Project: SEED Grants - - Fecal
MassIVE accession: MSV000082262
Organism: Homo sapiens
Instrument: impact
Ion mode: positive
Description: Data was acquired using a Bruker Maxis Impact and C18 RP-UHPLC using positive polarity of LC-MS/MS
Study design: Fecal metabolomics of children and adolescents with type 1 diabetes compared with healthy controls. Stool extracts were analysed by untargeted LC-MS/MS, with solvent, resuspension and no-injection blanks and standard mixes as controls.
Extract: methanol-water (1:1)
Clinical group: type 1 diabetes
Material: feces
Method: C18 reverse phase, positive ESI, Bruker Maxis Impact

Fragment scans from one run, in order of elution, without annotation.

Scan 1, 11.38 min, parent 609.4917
226.9534=2.7
262.2546=9.7
282.3164=2.7
325.2143=38.3
326.2174=9.2
327.2314=3.5
606.4185=3.2
607.3951=3.6
607.4760=10.0
609.4929=100.0

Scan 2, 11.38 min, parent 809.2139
117.0908=1.9
380.2549=1.4
467.8111=1.4
505.3274=1.4
554.3688=1.4
563.3652=1.4
676.5023=1.3
701.5234=2.7
742.5388=9.6
743.5436=4.6
744.5366=1.3
783.5421=4.2
783.8881=4.6
784.2216=5.4
784.5386=1.3
805.5583=2.0
806.5039=2.8
806.5505=3.5
806.7914=2.1
807.0428=2.0
807.5203=2.8
809.2213=100.0

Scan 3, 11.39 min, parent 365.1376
90.9769=43.2
105.0323=5.6
158.9639=18.7
226.9524=5.6
243.0982=3.5
363.1794=3.6
363.2180=3.4
365.1360=100.0

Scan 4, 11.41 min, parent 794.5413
130.1584=2.0
226.9552=1.1
447.2873=1.2
454.2844=1.5
751.7302=1.3
762.7454=1.1
774.5217=1.5
791.5837=1.1
791.7753=1.5
792.0126=2.6
792.2589=1.3
792.5237=1.2
792.8737=1.0
793.0032=1.3
794.5430=100.0

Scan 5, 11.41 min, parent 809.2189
389.2397=1.2
409.2729=1.6
419.2559=2.0
460.2854=1.2
461.2829=1.4
563.3748=1.9
742.5346=12.4
743.5421=5.7
783.5444=3.8
783.8843=5.9
784.2151=5.2
784.5464=3.0
785.2283=1.2
805.5331=2.3
805.9569=1.7
806.5084=4.3
806.7858=2.0
807.0410=3.8
807.2735=1.9
807.4763=1.4
807.5281=2.2
809.2181=100.0

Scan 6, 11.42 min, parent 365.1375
90.9772=24.2
158.9645=29.2
226.9505=9.0
243.1034=6.7
365.1376=100.0

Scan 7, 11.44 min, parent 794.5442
175.1330=1.9
380.7471=1.3
409.2845=1.5
447.2919=1.4
621.4084=1.4
672.4222=1.3
679.4641=1.5
791.5983=1.3
791.7754=1.6
794.5449=100.0

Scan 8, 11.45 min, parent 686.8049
117.0891=1.1
233.1721=1.4
389.2523=1.3
393.9049=1.1
409.2665=1.2
429.2892=1.2
438.2908=1.8
447.2999=2.1
467.3083=2.3
525.3488=1.7
667.4673=2.7
667.7910=3.7
668.1318=2.4
668.4680=1.5
683.2047=2.1
683.4313=2.2
683.5505=1.5
684.4014=1.2
684.4510=1.1
684.8323=1.1
685.2326=1.5
686.8071=100.0

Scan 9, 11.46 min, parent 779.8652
117.0905=2.0
157.1042=1.9
175.1359=2.2
233.1747=1.7
380.2445=3.1
389.2562=2.0
409.2650=2.5
438.2898=3.9
467.3105=4.1
467.8091=1.6
496.3304=3.7
502.2603=2.3
525.3528=3.6
525.8527=2.8
554.3688=1.9
716.5280=5.6
763.2634=1.6
777.0145=3.0
777.2662=3.1
777.5236=4.3
777.7731=1.9
779.8668=100.0

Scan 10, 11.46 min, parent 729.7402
401.2313=3.9
662.4401=4.7
685.4410=22.2
686.4509=10.8
687.4434=3.4
694.4666=2.2
714.9719=3.1
715.2275=2.1
725.7234=3.0
725.9728=5.4
726.1636=4.5
726.2328=15.8
726.4827=16.6
726.5834=2.3
726.7360=6.6
726.9881=7.1
727.2212=3.4
727.4711=7.7
727.5312=5.6
727.9363=2.5
727.9734=3.5
729.7359=100.0

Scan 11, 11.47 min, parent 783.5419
409.2709=1.8
438.2925=1.7
502.2656=2.1
716.5334=5.8
717.5336=3.6
762.9995=2.0
764.8620=4.0
765.1865=2.6
779.5324=18.0
779.6467=1.8
779.7525=2.5
779.8686=100.0
780.0580=2.0
780.2014=93.6
780.5379=43.8
780.8684=19.3
781.0156=3.1
781.2017=8.2
781.2646=1.9
781.5273=4.6
781.8505=4.8
783.5452=70.6

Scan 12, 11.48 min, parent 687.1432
380.2491=0.7
389.2576=0.8
409.2668=1.1
409.7744=0.6
438.2913=0.7
438.7940=0.6
447.2945=0.8
467.3122=1.0
525.3540=0.6
621.4246=0.6
667.4592=2.0
667.7959=2.0
668.1237=1.3
668.4548=0.7
670.9525=1.2
671.1972=1.6
671.4493=1.6
679.4703=0.8
684.9678=0.7
685.4487=6.3
685.5413=1.0
687.1432=100.0
